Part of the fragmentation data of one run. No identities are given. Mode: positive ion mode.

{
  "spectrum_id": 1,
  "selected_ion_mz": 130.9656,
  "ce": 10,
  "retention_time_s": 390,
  "x": [67.145,113.341,124.772,66.003,51.951,68.179,107.695],
  "I": [100.0,14.5,14.5,13.6,13.5,13.4,12.7]
}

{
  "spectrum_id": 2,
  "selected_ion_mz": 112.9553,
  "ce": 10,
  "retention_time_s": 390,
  "x": [68.255,88.888,69.305,68.289,71.340,73.595,67.153,87.468,90.354],
  "I": [100.0,8.9,5.0,4.0,3.7,3.7,3.5,3.5,3.5]
}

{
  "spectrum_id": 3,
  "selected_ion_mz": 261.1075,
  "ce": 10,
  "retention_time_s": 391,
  "x": [261.107,201.911,198.885,201.877,171.825,220.212],
  "I": [100.0,8.2,5.8,5.8,5.4,5.4]
}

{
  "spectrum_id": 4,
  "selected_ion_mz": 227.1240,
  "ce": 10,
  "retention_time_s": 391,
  "x": [157.887,62.041,53.994,62.079],
  "I": [100.0,71.4,66.7,66.7]
}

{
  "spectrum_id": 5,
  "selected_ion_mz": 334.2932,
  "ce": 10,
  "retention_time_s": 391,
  "x": [177.124,295.052,248.976,117.947,178.959,232.176,182.869,74.045,86.119,121.075,236.299,249.172],
  "I": [100.0,80.0,73.3,53.3,53.3,53.3,50.0,46.7,46.7,46.7,46.7,46.7]
}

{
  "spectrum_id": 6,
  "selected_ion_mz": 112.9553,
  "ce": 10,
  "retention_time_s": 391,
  "x": [67.139,63.012,69.312,85.556],
  "I": [100.0,93.8,87.5,87.5]
}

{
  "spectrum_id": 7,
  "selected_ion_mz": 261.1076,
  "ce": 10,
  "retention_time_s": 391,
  "x": [261.108,253.264,120.936,217.159,157.898,157.015,104.061,150.037,194.143,169.892,71.042,196.143,150.842,230.743],
  "I": [100.0,43.8,41.6,38.2,32.4,31.4,22.5,22.5,21.4,20.2,16.9,16.9,15.7,15.7]
}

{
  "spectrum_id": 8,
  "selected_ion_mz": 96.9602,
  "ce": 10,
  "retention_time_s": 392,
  "x": [69.301,74.952,91.863,72.738,89.234],
  "I": [100.0,19.3,18.2,17.1,17.1]
}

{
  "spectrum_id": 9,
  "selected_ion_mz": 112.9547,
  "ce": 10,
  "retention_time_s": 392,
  "x": [78.707,81.173,65.281,71.838,73.751,64.912,76.220,76.263,83.549,101.189],
  "I": [100.0,100.0,93.8,93.8,93.8,87.5,87.5,87.5,87.5,87.5]
}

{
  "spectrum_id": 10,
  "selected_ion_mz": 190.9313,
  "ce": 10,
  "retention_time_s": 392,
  "x": [160.050,132.152,75.960,100.882],
  "I": [100.0,81.8,68.2,63.6]
}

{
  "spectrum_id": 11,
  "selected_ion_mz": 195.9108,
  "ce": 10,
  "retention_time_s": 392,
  "x": [117.962,73.957,69.895],
  "I": [100.0,38.5,35.9]
}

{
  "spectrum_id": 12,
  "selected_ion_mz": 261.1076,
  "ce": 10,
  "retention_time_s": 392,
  "x": [208.049,261.108,144.891,245.150,102.088,106.034,202.919,237.019,254.262],
  "I": [100.0,47.5,45.8,39.0,30.4,25.4,25.4,25.4,25.4]
}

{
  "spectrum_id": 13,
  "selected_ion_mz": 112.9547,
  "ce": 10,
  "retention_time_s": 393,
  "x": [75.434,66.709,75.866,78.085,52.313,52.428,64.726,98.025],
  "I": [100.0,93.8,93.8,93.8,93.2,87.5,87.5,87.5]
}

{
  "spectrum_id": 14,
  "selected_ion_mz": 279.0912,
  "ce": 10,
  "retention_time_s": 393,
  "x": [201.044,279.089,165.146,257.781,149.903,218.866,175.091,86.911,202.861,161.129,197.863,174.794,202.047,240.054],
  "I": [100.0,63.5,53.1,42.7,33.3,32.3,31.2,30.2,30.2,29.2,24.0,22.9,22.9,21.9]
}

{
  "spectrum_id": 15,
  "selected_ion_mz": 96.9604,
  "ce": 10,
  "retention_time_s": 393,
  "x": [77.989,62.201,89.757],
  "I": [100.0,18.4,16.1]
}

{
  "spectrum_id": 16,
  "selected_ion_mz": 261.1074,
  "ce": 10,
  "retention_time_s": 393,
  "x": [93.067,154.892,261.107,136.929,84.897,206.827],
  "I": [100.0,80.5,78.0,65.9,36.6,34.2]
}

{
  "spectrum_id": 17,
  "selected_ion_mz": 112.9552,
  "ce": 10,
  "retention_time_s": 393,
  "x": [66.397,60.113,73.094,97.474],
  "I": [100.0,58.3,58.3,58.3]
}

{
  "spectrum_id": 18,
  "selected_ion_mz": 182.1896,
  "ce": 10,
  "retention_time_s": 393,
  "x": [99.934,153.069,115.055,158.973,121.906,75.048],
  "I": [100.0,89.7,84.6,61.5,51.3,35.9]
}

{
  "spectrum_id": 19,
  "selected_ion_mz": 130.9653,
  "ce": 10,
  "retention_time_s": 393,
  "x": [72.098,123.974,118.069],
  "I": [100.0,75.0,70.0]
}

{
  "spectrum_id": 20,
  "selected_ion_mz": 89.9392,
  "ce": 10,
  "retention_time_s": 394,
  "x": [50.738,52.264,61.711,52.526,66.901,52.519,54.419],
  "I": [100.0,59.5,48.1,40.5,40.5,37.8,37.8]
}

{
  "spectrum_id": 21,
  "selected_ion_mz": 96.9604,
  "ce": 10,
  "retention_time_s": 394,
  "x": [90.279,65.714,53.327,69.943,88.770],
  "I": [100.0,88.9,83.3,83.3,83.3]
}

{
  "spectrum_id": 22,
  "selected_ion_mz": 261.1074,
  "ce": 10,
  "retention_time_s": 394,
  "x": [203.099,68.970,96.960,70.986],
  "I": [100.0,76.9,76.9,57.7]
}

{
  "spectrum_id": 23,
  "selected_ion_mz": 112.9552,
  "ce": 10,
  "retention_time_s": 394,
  "x": [64.135,69.397,50.937,80.706,65.180,67.302,69.388],
  "I": [100.0,64.0,60.0,60.0,56.0,56.0,56.0]
}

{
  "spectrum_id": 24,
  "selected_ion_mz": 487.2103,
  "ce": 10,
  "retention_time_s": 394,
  "x": [487.207,446.942,344.244,465.981,321.087,338.165,404.789,304.313,324.265,466.498,365.349,450.433,374.734,297.892],
  "I": [100.0,64.8,50.0,42.6,37.0,31.5,31.5,30.6,29.6,29.6,26.9,26.9,25.0,24.1]
}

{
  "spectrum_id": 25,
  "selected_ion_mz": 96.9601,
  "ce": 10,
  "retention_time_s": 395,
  "x": [52.768,69.054,85.533,53.002,54.519,60.680,66.762,80.884],
  "I": [100.0,100.0,100.0,93.3,93.3,93.3,93.3,93.3]
}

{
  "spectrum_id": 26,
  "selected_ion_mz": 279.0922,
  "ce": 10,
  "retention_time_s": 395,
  "x": [201.045,209.868,66.985,173.968,156.890,71.938,134.890,237.118,241.890,171.864,212.887,79.955,79.942,173.838],
  "I": [100.0,37.8,31.5,28.8,27.9,20.3,18.9,16.2,16.2,15.3,15.3,14.4,13.5,13.5]
}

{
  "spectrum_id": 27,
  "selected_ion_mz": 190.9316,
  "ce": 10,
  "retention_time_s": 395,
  "x": [69.573,73.789,120.638,52.821,101.312,111.662,123.640,63.089],
  "I": [100.0,100.0,100.0,93.8,93.8,93.8,93.8,87.5]
}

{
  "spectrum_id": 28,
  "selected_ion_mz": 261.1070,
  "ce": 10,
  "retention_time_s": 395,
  "x": [261.106,247.110,93.069,245.981,149.902,181.941,187.162,237.004,183.846],
  "I": [100.0,60.9,35.4,28.1,25.0,25.0,23.4,23.4,21.9]
}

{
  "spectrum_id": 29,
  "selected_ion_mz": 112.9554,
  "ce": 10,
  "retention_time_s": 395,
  "x": [66.513,51.993,72.855,102.378],
  "I": [100.0,93.4,93.4,93.4]
}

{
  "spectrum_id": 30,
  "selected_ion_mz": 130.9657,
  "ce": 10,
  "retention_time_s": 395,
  "x": [65.669,62.484,68.869,69.205,117.040,73.395,82.435,95.612,80.270,87.778,100.122],
  "I": [100.0,76.0,64.0,64.0,64.0,60.0,60.0,60.0,56.0,56.0,56.0]
}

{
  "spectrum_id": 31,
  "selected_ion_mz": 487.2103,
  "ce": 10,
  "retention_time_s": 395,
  "x": [487.210,399.162,365.151,337.164,360.027,417.205,443.218,404.199,447.802,65.903,94.103],
  "I": [100.0,16.5,14.5,13.6,11.6,11.6,11.1,9.7,9.2,8.6,6.8]
}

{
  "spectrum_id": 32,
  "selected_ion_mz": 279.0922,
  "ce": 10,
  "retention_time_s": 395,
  "x": [240.882,171.033,171.862,213.885,82.980,201.045,202.044,91.861,156.890,167.003,56.082,113.870,206.885,222.005],
  "I": [100.0,94.5,91.5,61.1,55.6,55.6,50.0,49.6,47.2,44.4,41.7,41.7,41.7,41.7]
}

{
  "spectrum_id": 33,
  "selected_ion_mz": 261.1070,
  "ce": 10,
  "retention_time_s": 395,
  "x": [151.926,197.771,178.960,252.871,129.065],
  "I": [100.0,44.4,41.7,41.7,38.9]
}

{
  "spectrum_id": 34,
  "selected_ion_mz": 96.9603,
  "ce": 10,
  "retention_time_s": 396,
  "x": [66.393,78.137,79.921,72.944,75.304,77.537,68.646],
  "I": [100.0,72.1,69.4,41.7,41.7,41.4,38.9]
}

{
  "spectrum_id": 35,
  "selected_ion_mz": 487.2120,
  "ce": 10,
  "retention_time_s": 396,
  "x": [358.020,129.968,487.210,399.375,113.987,284.104,374.152,358.048,390.734,358.098,359.202,379.089,423.043,283.042],
  "I": [100.0,35.9,14.9,9.4,7.2,5.6,5.6,4.5,4.2,3.8,3.4,3.4,3.4,3.2]
}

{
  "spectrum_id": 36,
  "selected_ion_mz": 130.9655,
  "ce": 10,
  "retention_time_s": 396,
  "x": [123.006,57.037,63.028,71.923],
  "I": [100.0,94.1,88.2,88.2]
}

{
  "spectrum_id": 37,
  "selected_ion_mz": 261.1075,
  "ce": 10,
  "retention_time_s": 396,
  "x": [201.887,120.953,243.108,204.030,79.012,244.258,58.964,124.098,161.835,193.208],
  "I": [100.0,68.9,51.1,46.7,33.3,33.3,33.0,31.1,31.1,31.1]
}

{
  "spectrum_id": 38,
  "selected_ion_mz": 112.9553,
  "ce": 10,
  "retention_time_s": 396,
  "x": [96.152,61.157,65.724,67.756,98.781],
  "I": [100.0,93.8,93.8,93.8,87.5]
}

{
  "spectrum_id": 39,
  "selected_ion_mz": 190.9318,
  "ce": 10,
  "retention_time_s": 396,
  "x": [72.073,89.049,72.063,107.010],
  "I": [100.0,96.8,90.4,90.4]
}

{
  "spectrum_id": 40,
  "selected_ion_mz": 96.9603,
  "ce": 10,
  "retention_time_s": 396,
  "x": [61.072,51.358,78.678,88.449,73.988,74.147],
  "I": [100.0,93.8,93.8,92.5,87.5,87.5]
}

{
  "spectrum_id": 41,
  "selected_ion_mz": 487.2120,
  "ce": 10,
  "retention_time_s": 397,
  "x": [487.219,301.083,469.921,443.224,71.953,325.766,230.925,151.804,145.023,175.178,471.680,139.101,181.932,236.998],
  "I": [100.0,83.7,67.3,61.2,49.0,46.9,42.8,38.8,30.6,30.6,30.6,28.6,28.6,28.6]
}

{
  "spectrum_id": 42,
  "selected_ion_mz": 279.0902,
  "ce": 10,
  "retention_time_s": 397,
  "x": [279.089,210.051,201.044,199.856,201.037,155.870,133.988,264.818,170.993,240.888,150.814,178.035,171.035,196.196],
  "I": [100.0,50.7,39.0,21.0,9.9,9.8,9.1,8.8,8.3,7.8,7.3,7.3,6.8,6.8]
}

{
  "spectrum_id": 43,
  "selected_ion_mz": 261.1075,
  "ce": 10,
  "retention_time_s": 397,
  "x": [261.109,160.898,218.937,217.827,128.862,111.891,78.050,255.799],
  "I": [100.0,51.6,43.6,30.6,28.8,27.4,24.2,24.2]
}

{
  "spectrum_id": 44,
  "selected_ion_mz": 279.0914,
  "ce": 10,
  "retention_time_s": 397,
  "x": [243.289,224.047,173.060,173.082,241.876,107.145,58.051,63.976,171.863,196.902,172.909,204.161,262.743,157.889],
  "I": [100.0,73.9,42.0,42.0,33.3,27.5,24.6,24.6,24.6,24.6,24.4,23.2,23.2,21.7]
}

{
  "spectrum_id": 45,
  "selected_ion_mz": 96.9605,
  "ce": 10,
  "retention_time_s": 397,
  "x": [56.573,58.345,71.404,92.722,60.666,69.179,73.622],
  "I": [100.0,100.0,100.0,100.0,93.3,93.3,93.3]
}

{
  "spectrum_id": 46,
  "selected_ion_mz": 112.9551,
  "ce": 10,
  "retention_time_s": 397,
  "x": [68.743,57.481,72.376,84.066,51.468,65.803],
  "I": [100.0,10.1,10.1,10.1,9.4,9.4]
}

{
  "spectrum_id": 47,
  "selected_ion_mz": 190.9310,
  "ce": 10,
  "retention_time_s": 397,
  "x": [181.803,152.052,69.956,93.986,98.997,110.103,117.067],
  "I": [100.0,96.1,61.5,61.5,57.7,57.7,53.9]
}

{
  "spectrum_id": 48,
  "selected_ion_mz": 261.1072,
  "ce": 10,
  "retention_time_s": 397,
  "x": [261.108,208.122,69.057,184.889,122.880,134.964,192.106,68.885,105.899,207.096,210.850],
  "I": [100.0,64.1,48.7,43.6,41.0,41.0,38.5,35.9,35.9,35.9,35.9]
}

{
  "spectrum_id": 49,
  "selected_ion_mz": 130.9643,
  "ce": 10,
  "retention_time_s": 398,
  "x": [92.810,117.959,107.194,72.435,79.373,61.584,74.524,74.609,102.013,110.219,72.492,96.726,124.358],
  "I": [100.0,96.4,64.2,57.2,57.2,53.6,53.6,53.6,53.6,53.6,50.0,50.0,50.0]
}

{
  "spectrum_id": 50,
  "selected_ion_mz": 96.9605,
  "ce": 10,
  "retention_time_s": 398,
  "x": [90.679,74.487,92.679,72.291,74.545,91.354,74.541],
  "I": [100.0,52.9,47.1,44.1,44.1,44.1,41.2]
}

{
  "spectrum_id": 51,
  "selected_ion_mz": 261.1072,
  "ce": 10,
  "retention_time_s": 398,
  "x": [130.063,125.972,261.106,136.880,162.837,205.880,224.790,96.958],
  "I": [100.0,92.6,74.1,55.6,55.6,55.6,55.6,51.9]
}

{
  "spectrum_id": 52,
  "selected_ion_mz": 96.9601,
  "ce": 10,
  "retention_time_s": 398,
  "x": [73.065,54.201,62.201,75.328,84.865,66.421,60.157,70.919,77.702,77.713,87.250],
  "I": [100.0,93.8,93.8,93.8,93.8,93.7,92.2,87.5,87.5,87.5,87.5]
}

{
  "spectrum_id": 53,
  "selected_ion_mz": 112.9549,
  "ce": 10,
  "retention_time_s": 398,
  "x": [71.710,66.572,74.940,58.057,66.468,71.745,52.396,56.256,105.629],
  "I": [100.0,5.1,4.9,4.3,4.3,4.3,4.0,4.0,4.0]
}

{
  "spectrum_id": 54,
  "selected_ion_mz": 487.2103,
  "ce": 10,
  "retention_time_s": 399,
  "x": [487.210,443.218,325.152,343.183,338.159,324.886,402.207,292.951,325.009,226.080,257.852,295.739,484.530,218.785],
  "I": [100.0,45.1,19.6,17.4,16.5,13.8,10.3,9.8,8.0,7.6,7.1,7.1,7.1,6.7]
}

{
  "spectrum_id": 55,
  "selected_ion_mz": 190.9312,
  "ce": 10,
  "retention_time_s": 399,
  "x": [119.049,129.799,76.357,126.820,53.120,71.809,109.297],
  "I": [100.0,66.7,62.5,62.5,62.2,58.4,58.4]
}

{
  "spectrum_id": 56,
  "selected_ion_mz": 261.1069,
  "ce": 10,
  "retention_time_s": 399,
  "x": [73.963,115.922,220.931,228.841,261.108],
  "I": [100.0,33.3,29.4,29.4,27.4]
}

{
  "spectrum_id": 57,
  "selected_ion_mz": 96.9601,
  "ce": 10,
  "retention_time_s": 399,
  "x": [59.331,86.339,53.331,81.445,57.367,67.785],
  "I": [100.0,99.0,94.1,87.9,82.4,82.4]
}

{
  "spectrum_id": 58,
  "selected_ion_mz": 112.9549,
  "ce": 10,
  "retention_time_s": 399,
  "x": [67.427,106.680,71.821],
  "I": [100.0,93.8,87.5]
}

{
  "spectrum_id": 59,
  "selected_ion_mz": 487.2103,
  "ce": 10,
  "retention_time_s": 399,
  "x": [487.203,487.213,220.068,472.160,443.220,437.805,74.086,74.102,197.037,297.044,410.338,445.228,53.059,103.859],
  "I": [100.0,81.4,33.2,30.4,22.1,14.7,13.8,13.8,13.8,13.8,13.8,13.8,12.9,12.9]
}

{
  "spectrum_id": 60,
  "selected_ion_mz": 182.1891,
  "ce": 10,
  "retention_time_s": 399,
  "x": [182.186,109.127,98.960,96.960,102.932,73.896,157.981,168.089],
  "I": [100.0,38.3,36.2,34.0,31.9,31.4,29.8,29.8]
}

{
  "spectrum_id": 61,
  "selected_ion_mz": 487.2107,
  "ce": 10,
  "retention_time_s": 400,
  "x": [487.211,443.219,412.071,214.098,282.913,285.812,475.903,107.093,396.973,464.861,432.717,232.188,269.781,401.202],
  "I": [100.0,45.8,18.6,15.9,14.0,14.0,14.0,12.9,11.7,11.0,10.2,8.7,8.7,8.0]
}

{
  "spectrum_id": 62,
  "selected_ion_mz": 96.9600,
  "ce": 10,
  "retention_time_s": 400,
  "x": [67.679,52.414,70.163,57.621,63.709,65.832,72.458,77.037,81.741],
  "I": [100.0,7.9,6.0,5.8,5.6,5.6,5.6,5.6,5.6]
}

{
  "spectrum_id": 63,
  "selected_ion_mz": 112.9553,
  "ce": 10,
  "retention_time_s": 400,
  "x": [61.661,92.318,94.845,54.099,92.322,66.480,70.841,94.938],
  "I": [100.0,93.0,85.2,79.8,79.8,74.5,74.5,74.5]
}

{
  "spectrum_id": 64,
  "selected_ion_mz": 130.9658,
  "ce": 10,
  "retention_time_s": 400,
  "x": [71.929,99.129,69.993,99.076],
  "I": [100.0,91.3,80.6,75.2]
}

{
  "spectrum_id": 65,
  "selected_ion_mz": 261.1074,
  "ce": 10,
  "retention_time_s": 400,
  "x": [150.000,187.035,150.084,133.910,235.019,219.021],
  "I": [100.0,84.0,68.7,53.1,53.1,46.9]
}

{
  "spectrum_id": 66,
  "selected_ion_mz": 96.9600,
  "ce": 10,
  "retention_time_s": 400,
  "x": [86.447],
  "I": [100.0]
}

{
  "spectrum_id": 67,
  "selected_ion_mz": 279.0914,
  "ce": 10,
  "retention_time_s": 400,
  "x": [279.089,133.909,89.040,109.063,253.907,134.096,219.051,133.021,170.216,213.886,115.962,153.074,156.887,57.893],
  "I": [100.0,51.0,31.4,31.4,30.4,28.4,27.4,25.5,25.5,19.6,18.6,18.6,15.7,14.7]
}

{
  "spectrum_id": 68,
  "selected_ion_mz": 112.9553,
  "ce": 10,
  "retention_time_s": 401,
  "x": [79.323,75.945,75.958,111.335,54.577,66.901,95.533],
  "I": [100.0,69.2,65.4,57.7,53.9,53.9,53.9]
}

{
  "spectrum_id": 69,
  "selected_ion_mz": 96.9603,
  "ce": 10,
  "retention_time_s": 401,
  "x": [90.322,53.570,60.313,66.669,94.766,73.004,73.951,80.755],
  "I": [100.0,72.7,68.2,56.8,43.2,34.0,31.8,31.8]
}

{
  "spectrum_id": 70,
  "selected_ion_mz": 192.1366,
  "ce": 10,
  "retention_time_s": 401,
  "x": [107.087,91.054,192.135,119.047,112.966,67.996,172.872],
  "I": [100.0,72.9,67.6,62.2,56.7,37.8,37.8]
}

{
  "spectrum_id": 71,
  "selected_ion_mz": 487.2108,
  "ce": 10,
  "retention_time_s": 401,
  "x": [443.231,355.165,487.209,337.049,342.169,97.025,399.167,215.241,184.062,408.994,423.862,59.909,89.097,102.031],
  "I": [100.0,68.4,62.0,35.4,25.3,22.8,22.8,21.5,20.3,20.3,20.3,17.7,17.7,17.7]
}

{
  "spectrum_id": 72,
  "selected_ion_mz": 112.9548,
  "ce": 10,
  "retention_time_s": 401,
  "x": [87.202,51.833],
  "I": [100.0,88.2]
}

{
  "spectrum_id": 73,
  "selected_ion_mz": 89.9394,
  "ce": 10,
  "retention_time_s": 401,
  "x": [61.808,52.137],
  "I": [100.0,93.8]
}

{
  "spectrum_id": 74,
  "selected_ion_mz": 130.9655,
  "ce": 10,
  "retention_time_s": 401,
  "x": [89.593,72.081,68.233,72.743,107.818,66.087,121.868,125.276],
  "I": [100.0,10.0,6.4,6.0,6.0,5.6,5.6,5.6]
}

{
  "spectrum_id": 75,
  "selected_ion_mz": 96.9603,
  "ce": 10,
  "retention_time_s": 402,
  "x": [78.793,72.009,78.807,83.552,54.920,55.033],
  "I": [100.0,97.7,93.8,93.8,92.8,87.5]
}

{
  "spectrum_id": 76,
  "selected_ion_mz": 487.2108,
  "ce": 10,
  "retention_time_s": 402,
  "x": [487.215,93.986,313.158,355.164,402.277,131.838,448.984,355.172,341.768,204.062,387.764,86.110,146.130,433.349],
  "I": [100.0,94.9,59.3,55.1,40.7,39.0,33.9,32.4,32.2,30.5,30.5,27.1,27.1,27.1]
}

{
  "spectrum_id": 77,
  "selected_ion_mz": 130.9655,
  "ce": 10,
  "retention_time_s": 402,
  "x": [119.594,56.513,77.533,80.168,125.550,60.441,62.073,94.903,103.311,108.425,117.134],
  "I": [100.0,30.2,28.3,28.3,28.3,26.4,26.4,26.4,26.4,26.4,26.4]
}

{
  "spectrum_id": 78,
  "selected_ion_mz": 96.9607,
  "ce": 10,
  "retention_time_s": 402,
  "x": [58.050,60.428,73.126,95.401],
  "I": [100.0,93.3,93.3,93.3]
}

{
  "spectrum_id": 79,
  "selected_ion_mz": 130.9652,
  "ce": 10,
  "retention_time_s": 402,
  "x": [69.308,113.797,54.604,69.480,55.012,57.039,116.963],
  "I": [100.0,94.7,89.4,78.4,73.7,73.7,73.7]
}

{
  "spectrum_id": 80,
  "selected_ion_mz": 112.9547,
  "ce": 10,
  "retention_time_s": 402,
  "x": [76.350,88.770,81.416,88.182],
  "I": [100.0,91.7,82.4,82.4]
}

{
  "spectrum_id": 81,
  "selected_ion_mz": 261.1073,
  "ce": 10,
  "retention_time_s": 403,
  "x": [230.810,154.896,158.055,179.998,190.844,258.798],
  "I": [100.0,86.7,63.3,50.0,50.0,46.7]
}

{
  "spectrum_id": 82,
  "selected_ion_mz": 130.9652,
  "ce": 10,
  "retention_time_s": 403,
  "x": [68.333,64.443,112.963,58.223,70.926,72.618,79.713,56.168,99.629],
  "I": [100.0,94.0,93.5,88.2,88.2,88.2,88.2,82.3,82.3]
}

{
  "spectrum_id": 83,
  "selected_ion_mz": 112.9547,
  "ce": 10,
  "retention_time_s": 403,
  "x": [72.937,72.196,86.537,71.938,55.382,65.783,69.656,63.580,59.416,61.197,72.017,72.355],
  "I": [100.0,76.2,76.2,74.0,71.4,71.4,71.4,69.7,66.7,66.7,66.7,66.7]
}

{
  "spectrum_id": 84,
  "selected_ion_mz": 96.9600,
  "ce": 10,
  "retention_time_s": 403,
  "x": [53.920,53.859,76.182,56.870,57.207,71.971,55.251],
  "I": [100.0,27.5,12.0,11.3,11.3,10.6,10.4]
}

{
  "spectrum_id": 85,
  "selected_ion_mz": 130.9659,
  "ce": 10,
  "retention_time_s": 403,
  "x": [72.937,106.964,57.022,85.998],
  "I": [100.0,100.0,82.4,82.4]
}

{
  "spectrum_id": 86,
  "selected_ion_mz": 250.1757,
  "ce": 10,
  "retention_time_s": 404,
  "x": [186.038,149.904,171.859,167.916,168.906,204.190,212.233,132.903,155.027,124.019,168.921,58.922,175.937,81.005],
  "I": [100.0,59.9,28.5,25.5,25.5,24.8,21.9,17.5,17.5,15.3,12.4,10.9,10.9,10.2]
}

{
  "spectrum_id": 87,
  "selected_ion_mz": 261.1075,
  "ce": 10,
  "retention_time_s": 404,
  "x": [188.871,112.111,71.949,86.898,200.839,148.975,200.859,138.982,53.050,91.093],
  "I": [100.0,13.1,11.0,11.0,11.0,10.3,10.3,10.3,9.7,9.7]
}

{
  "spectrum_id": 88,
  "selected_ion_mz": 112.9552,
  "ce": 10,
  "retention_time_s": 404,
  "x": [81.484,74.708,98.979],
  "I": [100.0,57.7,57.7]
}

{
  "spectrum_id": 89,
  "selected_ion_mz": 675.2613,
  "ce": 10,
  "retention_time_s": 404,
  "x": [675.265,658.245,319.908,646.231,564.264,484.808,490.957,544.168,551.607,77.034,217.271,456.224,581.070,633.139],
  "I": [100.0,23.7,22.0,14.5,11.6,8.7,8.7,8.7,8.7,8.1,8.1,8.1,8.1,8.1]
}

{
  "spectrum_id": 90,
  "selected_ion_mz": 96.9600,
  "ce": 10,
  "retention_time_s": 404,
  "x": [73.886,63.186,69.463],
  "I": [100.0,93.3,93.3]
}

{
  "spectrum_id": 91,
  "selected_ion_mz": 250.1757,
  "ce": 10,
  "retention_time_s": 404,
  "x": [250.176,190.926,167.916,201.095,211.062,168.073,210.828,192.924,190.932,227.908,74.016,106.995,149.904,78.917],
  "I": [100.0,69.9,58.3,52.1,47.9,45.8,43.8,41.7,36.4,33.3,31.2,31.2,31.2,29.2]
}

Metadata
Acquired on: Waters SYNAPT G2-S
